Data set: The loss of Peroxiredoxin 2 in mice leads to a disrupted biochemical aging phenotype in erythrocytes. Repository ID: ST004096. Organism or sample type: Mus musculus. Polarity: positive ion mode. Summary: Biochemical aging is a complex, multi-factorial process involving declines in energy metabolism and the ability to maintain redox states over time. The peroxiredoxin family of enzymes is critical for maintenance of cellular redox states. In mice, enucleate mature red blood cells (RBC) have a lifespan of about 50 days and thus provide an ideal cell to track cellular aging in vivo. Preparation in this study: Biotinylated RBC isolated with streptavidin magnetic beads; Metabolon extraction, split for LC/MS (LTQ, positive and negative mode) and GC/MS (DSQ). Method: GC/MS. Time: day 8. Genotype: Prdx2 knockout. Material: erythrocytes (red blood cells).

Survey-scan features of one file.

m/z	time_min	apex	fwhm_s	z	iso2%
55.1	7.83	1.8e5	1	-	-
119.2	7.83	1.3e5	2	-	-
283.1	7.83	1.3e5	1	-	-
103.1	7.83	1.2e5	1	-	-
56.1	7.83	1.2e5	1	-	-
70.1	7.83	1.0e5	1	-	-
117.0	7.83	1.0e5	2	-	-
134.2	7.83	8.8e4	1	-	-
369.3	7.83	7.6e4	2	-	-
104.1	7.83	1.9e5	1	-	-
72.2	7.83	1.8e5	3	-	-
79.0	7.83	1.5e5	2	-	-
148.2	7.83	1.2e5	1	-	-
115.1	7.83	1.2e5	1	-	-
69.1	7.83	1.1e5	3	-	-
369.0	7.83	7.5e4	2	-	-
285.1	7.83	7.3e4	2	-	-
308.1	7.83	6.5e4	1	-	-
53.1	7.83	6.4e4	1	-	-
58.0	7.84	9.3e4	1	-	-
188.6	7.84	6.1e4	2	-	-
170.2	7.86	2.5e5	1	1	-
209.2	7.86	8.2e4	3	-	-
208.2	7.87	1.6e5	7	-	-
190.2	7.88	1.5e5	2	-	-
189.3	7.88	1.2e5	1	-	-
145.8	7.88	1.1e5	2	-	-
221.2	7.88	1.0e5	2	-	-
131.1	7.88	8.8e4	2	-	-
133.3	7.88	8.6e4	3	-	-
101.0	7.88	8.4e4	1	-	-
59.1	7.88	7.3e4	3	-	-
132.6	7.88	6.9e4	2	-	-
175.2	7.88	6.1e4	1	-	-
72.0	7.88	1.5e5	2	-	-
191.2	7.88	1.2e5	1	-	-
245.3	7.88	1.1e5	1	-	-
55.1	7.88	7.5e4	2	-	-
217.1	7.88	6.2e4	1	-	-
148.0	7.89	1.3e5	3	-	-
